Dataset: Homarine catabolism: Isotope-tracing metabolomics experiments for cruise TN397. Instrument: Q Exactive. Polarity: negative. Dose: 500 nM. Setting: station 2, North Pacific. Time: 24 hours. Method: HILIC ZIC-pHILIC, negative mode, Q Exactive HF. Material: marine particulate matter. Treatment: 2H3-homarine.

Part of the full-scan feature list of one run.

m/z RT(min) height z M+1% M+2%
117.045 13.32 4.0e4 - - -
94.039 13.32 3.9e4 - - -
61.017 13.33 4.2e5 - - -
138.066 13.35 1.8e5 - - -
135.067 13.35 8.9e4 - - -
94.003 13.35 8.8e4 - - -
104.024 13.35 8.7e4 - - -
162.078 13.35 7.7e4 - - -
135.030 13.35 7.4e4 - - -
174.078 13.35 6.6e4 - - -
200.094 13.35 5.4e4 - - -
225.089 13.35 5.3e4 - - -
182.012 13.35 4.7e4 - - -
229.012 13.35 4.3e4 - - -
122.071 13.35 4.2e4 - - -
243.018 13.35 4.2e4 - - -
80.011 13.36 5.2e4 - - -
137.046 13.36 5.1e4 - - -
228.089 13.36 4.4e4 - - -
203.093 13.38 5.4e4 - - -
81.045 13.39 3.6e5 - - -
122.035 13.39 3.4e5 - - -
163.062 13.39 3.1e5 - - -
111.055 13.39 2.6e5 - - -
97.040 13.39 2.3e5 - - -
159.067 13.39 2.2e5 - - -
108.019 13.39 1.9e5 - - -
149.046 13.39 1.5e5 - - -
121.040 13.39 1.4e5 - - -
113.035 13.39 1.3e5 - - -
189.078 13.39 1.2e5 - - -
198.078 13.39 1.2e5 - - -
134.071 13.39 1.1e5 - - -
94.029 13.39 1.1e5 - - -
61.036 13.39 1.1e5 - - -
96.008 13.39 9.9e4 - - -
160.051 13.39 9.1e4 - - -
129.030 13.39 7.2e4 - - -
150.030 13.39 6.9e4 - - -
174.067 13.39 6.8e4 - - -
151.062 13.39 6.2e4 - - -
178.062 13.39 5.6e4 - - -
132.019 13.39 5.3e4 - - -
183.067 13.39 4.9e4 - - -
85.040 13.39 4.6e4 - - -
120.056 13.41 4.7e5 - - -
136.051 13.41 4.3e5 - - -
118.040 13.41 2.8e5 - - -
66.008 13.41 2.8e5 - - -
76.987 13.41 2.6e5 - - -
107.024 13.41 2.5e5 - - -
172.062 13.41 9.9e4 - - -
119.024 13.41 9.5e4 - - -
210.078 13.41 5.4e4 - - -
158.046 13.41 5.2e4 - - -
107.037 13.41 4.8e4 - - -
185.083 13.41 4.8e4 - - -
204.089 13.41 4.1e4 - - -
161.083 13.42 7.1e4 - - -
151.051 13.42 6.0e4 - - -
164.082 13.42 5.7e4 - - -
215.009 13.42 5.2e4 - - -
141.030 13.42 4.0e4 - - -
103.003 13.44 4.3e5 - - -
115.003 13.44 2.0e5 - - -
146.045 13.46 6.0e4 - - -
148.062 13.46 4.7e4 - - -
116.034 13.46 4.6e4 - - -
135.970 13.49 5.7e4 - - -
211.912 13.49 4.9e4 - - -
193.073 13.49 4.8e4 - - -
95.060 13.49 4.6e4 - - -
228.089 13.52 5.5e4 - - -
152.985 13.53 4.7e4 - - -
98.973 13.53 4.3e4 - - -
199.073 13.53 3.8e4 - - -
112.014 13.55 4.9e4 - - -
61.002 13.57 3.3e5 - - -
173.957 13.57 3.9e4 - - -
259.023 13.58 5.8e4 - - -
214.081 13.60 9.7e4 - - -
122.035 13.66 3.2e5 - - -
95.024 13.66 2.8e5 - - -
108.039 13.66 8.5e4 - - -
126.030 13.66 3.9e4 - - -
61.027 13.67 9.8e4 - - -
140.046 13.67 7.6e4 - - -
61.005 13.69 6.6e4 - - -
61.002 13.70 2.8e5 - - -
145.013 13.70 5.0e4 - - -
156.942 13.74 8.2e4 - - -
135.055 13.74 8.0e4 - - -
337.906 13.74 3.8e4 - - -
169.098 13.74 3.8e4 - - -
164.046 13.75 7.1e4 - - -
158.046 13.75 6.1e4 - - -
84.044 13.75 4.1e4 - - -
203.093 13.77 6.2e4 - - -
289.033 13.77 5.2e4 - - -
116.927 13.78 1.2e5 - - -
165.077 13.78 7.5e4 - - -
177.041 13.78 4.2e4 - - -
82.029 13.80 4.3e5 - - -
136.051 13.80 3.9e5 - - -
122.035 13.80 3.2e5 - - -
162.067 13.80 1.7e5 - - -
190.073 13.80 8.6e4 - - -
107.037 13.80 6.9e4 - - -
112.014 13.80 6.0e4 - - -
210.078 13.80 6.0e4 - - -
142.040 13.80 5.7e4 - - -
146.054 13.80 5.4e4 - - -
95.060 13.80 4.9e4 - - -
228.089 13.80 4.6e4 - - -
188.057 13.80 4.1e4 - - -
61.036 13.81 9.2e4 - - -
100.003 13.81 7.3e4 - - -
241.012 13.83 1.4e5 - - -
126.030 13.83 4.4e4 - - -
76.987 13.84 4.4e5 - - -
79.029 13.86 5.0e4 - - -
97.972 13.86 5.0e4 - - -
215.009 13.87 4.8e4 - - -
156.056 13.87 4.8e4 - - -
171.006 13.87 4.3e4 - - -
137.940 13.87 4.3e4 - - -
93.000 13.89 5.4e4 - - -
179.055 13.91 4.5e5 - - -
132.029 13.91 6.7e4 - - -
137.046 13.91 5.0e4 - - -
174.067 13.91 4.8e4 - - -
175.035 13.92 5.6e4 - - -
66.008 13.94 2.7e5 - - -
164.082 13.94 5.5e4 - - -
191.093 13.94 4.9e4 - - -
143.035 13.94 4.6e4 - - -
148.062 13.94 4.6e4 - - -
135.019 13.94 4.5e4 - - -
127.039 13.95 4.2e4 - - -
134.035 13.97 3.1e5 - - -
185.083 13.97 5.4e4 - - -
200.094 13.97 5.4e4 - - -
201.078 13.97 5.2e4 - - -
149.054 13.97 4.1e4 - - -
200.057 13.97 3.8e4 - - -
61.017 13.98 3.4e5 - - -
213.074 13.98 8.7e4 - - -
148.961 14.00 2.3e5 - - -
134.981 14.00 1.1e5 - - -
151.062 14.01 5.3e4 - - -
140.965 14.03 1.2e5 - - -
122.035 14.08 2.8e5 - - -
96.008 14.08 8.3e4 - - -
133.040 14.08 8.0e4 - - -
204.089 14.08 4.1e4 - - -
228.089 14.08 3.9e4 - - -
228.070 14.09 5.5e4 - - -
200.986 14.11 9.7e4 - - -
206.952 14.11 7.7e4 - - -
88.039 14.11 4.8e4 - - -
147.030 14.12 4.5e4 - - -
115.029 14.12 4.2e4 - - -
117.045 14.12 4.1e4 - - -
61.001 14.14 4.4e5 - - -
143.070 14.14 4.3e4 - - -
174.078 14.15 5.0e4 - - -
191.975 14.15 4.5e4 - - -
256.947 14.15 3.8e4 - - -
129.091 14.17 1.1e5 - - -
133.984 14.19 8.6e4 - - -
115.014 14.19 4.8e4 - - -
76.990 14.20 2.1e5 - - -
130.040 14.22 2.9e5 - - -
168.981 14.22 1.5e5 - - -
211.912 14.22 6.0e4 - - -
216.089 14.22 5.7e4 - - -
205.159 14.22 5.4e4 - - -
95.060 14.22 4.9e4 - - -
158.046 14.22 4.5e4 - - -
156.056 14.22 4.5e4 - - -
212.236 14.22 4.3e4 - - -
151.050 14.22 3.9e4 - - -
122.035 14.23 2.9e5 - - -
175.062 14.23 1.8e5 - - -
192.972 14.25 4.7e4 - - -
112.014 14.25 4.2e4 - - -
93.008 14.26 2.1e5 - - -
125.035 14.26 1.3e5 - - -
116.024 14.26 1.1e5 - - -
172.976 14.26 8.4e4 - - -
117.020 14.26 6.0e4 - - -
146.054 14.26 4.3e4 - - -
93.000 14.26 4.2e4 - - -
196.063 14.26 3.8e4 - - -
131.035 14.28 3.3e5 - - -
90.009 14.28 2.4e5 - - -
66.008 14.28 2.2e5 - - -
146.071 14.28 1.0e5 - - -
259.023 14.28 7.4e4 - - -
126.030 14.28 4.4e4 - - -
149.962 14.28 3.9e4 - - -
228.089 14.28 3.8e4 - - -
61.027 14.29 8.5e4 - - -
198.956 14.31 4.0e4 - - -
223.046 14.32 1.1e5 - - -
190.974 14.32 9.5e4 - - -
228.070 14.32 4.2e4 - - -
135.944 14.34 8.0e4 - - -
132.983 14.36 2.9e5 - - -
96.959 14.37 4.1e5 - - -
142.040 14.37 5.6e4 - - -
86.024 14.39 2.8e5 - - -
122.035 14.39 2.7e5 - - -
69.008 14.39 1.5e5 - - -
71.013 14.39 6.2e4 - - -
107.037 14.39 5.7e4 - - -
183.067 14.39 5.2e4 - - -
154.061 14.39 4.0e4 - - -
61.998 14.40 1.1e5 - - -
61.002 14.42 1.4e5 - - -
61.027 14.42 7.8e4 - - -
213.073 14.43 8.8e4 - - -
116.927 14.45 1.6e5 - - -
225.089 14.45 4.9e4 - - -
194.905 14.45 4.7e4 - - -
129.030 14.46 6.3e4 - - -
61.004 14.48 8.7e4 - - -
176.932 14.48 6.4e4 - - -
152.917 14.51 4.1e5 - - -
137.940 14.54 2.2e5 - - -
61.115 14.56 4.5e5 - - -
118.941 14.60 3.2e5 - - -
84.008 14.62 4.2e5 - - -
226.913 14.63 4.3e5 - - -
115.075 14.65 4.9e5 - - -
73.028 14.66 4.6e5 - - -
105.045 14.66 4.5e5 - - -
315.865 14.71 3.9e5 - - -
101.060 14.74 3.4e5 - - -
97.965 14.74 2.9e5 - - -
86.024 14.77 4.0e5 - - -
191.019 14.78 2.4e5 - - -
61.017 14.80 4.8e5 - - -
152.917 14.80 4.5e5 - - -
122.035 14.80 2.9e5 - - -
137.940 14.85 3.9e5 - - -
91.021 14.85 3.7e5 - - -
232.874 14.85 3.2e5 - - -
67.029 14.85 1.4e5 - - -
93.033 14.86 3.9e5 - - -
63.999 14.86 2.0e5 - - -
74.024 14.88 3.4e5 - - -
99.019 14.88 2.2e5 - - -
118.941 14.90 4.2e5 - - -
100.959 14.90 1.2e5 - - -
255.233 14.91 2.0e5 - - -
115.039 14.91 1.6e5 - - -
61.036 14.91 1.6e5 - - -
128.034 14.93 1.5e5 - - -
120.056 14.96 3.9e5 - - -
138.937 14.96 2.0e5 - - -
254.894 14.96 1.0e5 - - -
133.040 14.98 1.0e5 - - -
283.264 14.98 1.0e5 - - -
214.080 14.99 8.5e4 - - -
112.998 15.01 1.3e5 - - -
196.062 15.04 4.1e4 - - -
191.019 15.07 4.2e5 - - -
211.003 15.07 5.3e4 - - -
184.976 15.09 2.0e5 - - -
199.170 15.09 4.2e4 - - -
336.834 15.10 4.4e4 - - -
61.002 15.12 1.8e5 - - -
76.987 15.13 2.8e5 - - -
61.037 15.13 6.2e4 - - -
210.908 15.13 5.3e4 - - -
212.236 15.13 4.4e4 - - -
122.035 15.15 2.5e5 - - -
237.124 15.15 5.0e4 - - -
165.040 15.15 3.9e4 - - -
76.987 15.20 2.7e5 - - -
128.967 15.20 1.4e5 - - -
142.040 15.20 5.4e4 - - -
164.082 15.20 5.2e4 - - -
185.083 15.20 5.1e4 - - -
215.010 15.21 4.7e4 - - -
178.062 15.21 4.1e4 - - -
156.056 15.25 4.2e4 - - -
94.003 15.26 4.2e4 - - -
143.071 15.29 3.8e4 - - -
176.932 15.33 6.4e4 - - -
88.039 15.33 3.9e4 - - -
122.035 15.34 2.0e5 - - -
225.089 15.34 5.1e4 - - -
103.998 15.34 4.1e4 - - -
154.061 15.34 3.9e4 - - -
61.043 15.34 3.9e4 - - -
120.056 15.36 3.3e5 - - -
121.051 15.36 2.3e5 - - -
107.037 15.36 4.3e4 - - -
61.002 15.37 2.1e5 - - -
201.078 15.37 4.8e4 - - -
147.030 15.37 4.1e4 - - -
95.979 15.39 1.6e5 - - -
61.027 15.39 7.9e4 - - -
211.912 15.39 5.2e4 - - -
95.060 15.41 4.4e4 - - -
82.040 15.44 3.5e5 - - -
113.023 15.46 4.5e4 - - -
151.062 15.46 4.0e4 - - -
92.024 15.47 5.0e5 - - -
212.236 15.49 4.0e4 - - -
140.046 15.50 7.5e4 - - -
137.046 15.50 4.4e4 - - -
80.024 15.50 4.2e4 - - -
146.054 15.50 3.9e4 - - -
173.009 15.54 4.2e4 - - -
61.001 15.55 3.7e5 - - -
194.930 15.55 7.6e4 - - -
79.029 15.55 4.9e4 - - -
214.080 15.57 9.5e4 - - -
188.057 15.57 4.4e4 - - -
61.005 15.58 5.5e4 - - -
115.050 15.58 4.3e4 - - -
172.957 15.60 6.2e4 - - -
116.079 15.60 5.0e4 - - -
97.972 15.60 4.4e4 - - -
174.078 15.61 4.0e4 - - -
143.071 15.63 4.4e4 - - -
61.017 15.65 4.3e5 - - -
175.024 15.68 9.6e4 - - -
122.035 15.69 2.6e5 - - -
162.078 15.69 5.6e4 - - -
193.073 15.69 3.9e4 - - -
107.037 15.73 6.2e4 - - -
179.057 15.73 4.3e4 - - -
239.106 15.73 3.9e4 - - -
238.870 15.74 1.2e5 - - -
122.035 15.76 2.6e5 - - -
240.871 15.76 1.4e5 - - -
61.027 15.76 8.7e4 - - -
236.870 15.76 5.4e4 - - -
61.002 15.77 3.1e5 - - -
234.872 15.77 1.1e5 - - -
68.024 15.77 4.0e4 - - -
214.081 15.79 8.3e4 - - -
242.873 15.79 5.1e4 - - -
61.043 15.79 4.7e4 - - -
239.871 15.80 6.8e4 - - -
162.893 15.80 5.2e4 - - -
158.046 15.80 4.9e4 - - -
210.078 15.80 3.8e4 - - -
237.871 15.82 1.2e5 - - -
97.972 15.82 4.2e4 - - -
122.035 15.87 2.5e5 - - -
76.987 15.88 2.5e5 - - -
200.094 15.88 4.3e4 - - -
199.062 15.88 4.2e4 - - -
174.078 15.88 4.0e4 - - -
120.056 15.91 4.0e5 1 11 -
122.035 15.91 3.6e5 - - -
131.035 15.91 3.6e5 - - -
166.054 15.91 1.6e5 - - -
166.061 15.91 1.1e5 - - -
156.056 15.91 6.2e4 - - -
164.082 15.91 5.8e4 - - -
183.067 15.91 5.7e4 - - -
225.089 15.91 5.5e4 - - -
158.072 15.91 4.4e4 - - -
188.057 15.91 4.3e4 - - -
158.035 15.91 3.9e4 - - -
99.925 15.93 5.1e4 - - -
115.029 15.93 4.6e4 - - -
93.019 15.93 3.8e4 - - -
132.019 15.95 4.0e4 - - -
178.062 15.96 5.1e4 - - -
151.062 15.96 4.5e4 - - -
191.093 15.96 4.2e4 - - -
141.030 15.96 3.9e4 - - -
76.003 15.98 1.1e5 - - -
161.083 15.98 5.7e4 - - -
179.057 15.98 4.3e4 - - -
82.040 15.99 3.9e5 - - -
99.008 15.99 4.7e4 - - -
61.027 16.02 7.9e4 - - -
101.035 16.05 7.4e4 - - -
147.030 16.05 5.9e4 - - -
178.062 16.05 5.5e4 - - -
96.019 16.05 5.1e4 - - -
61.002 16.07 3.2e5 - - -
210.059 16.07 9.8e4 - - -
126.030 16.07 4.2e4 - - -
98.024 16.09 2.1e5 - - -
214.080 16.09 9.1e4 - - -
82.960 16.09 6.6e4 - - -
205.159 16.10 6.5e4 - - -
157.011 16.10 5.8e4 - - -
158.016 16.10 4.2e4 - - -
93.019 16.12 4.8e4 - - -
200.094 16.13 3.9e4 - - -
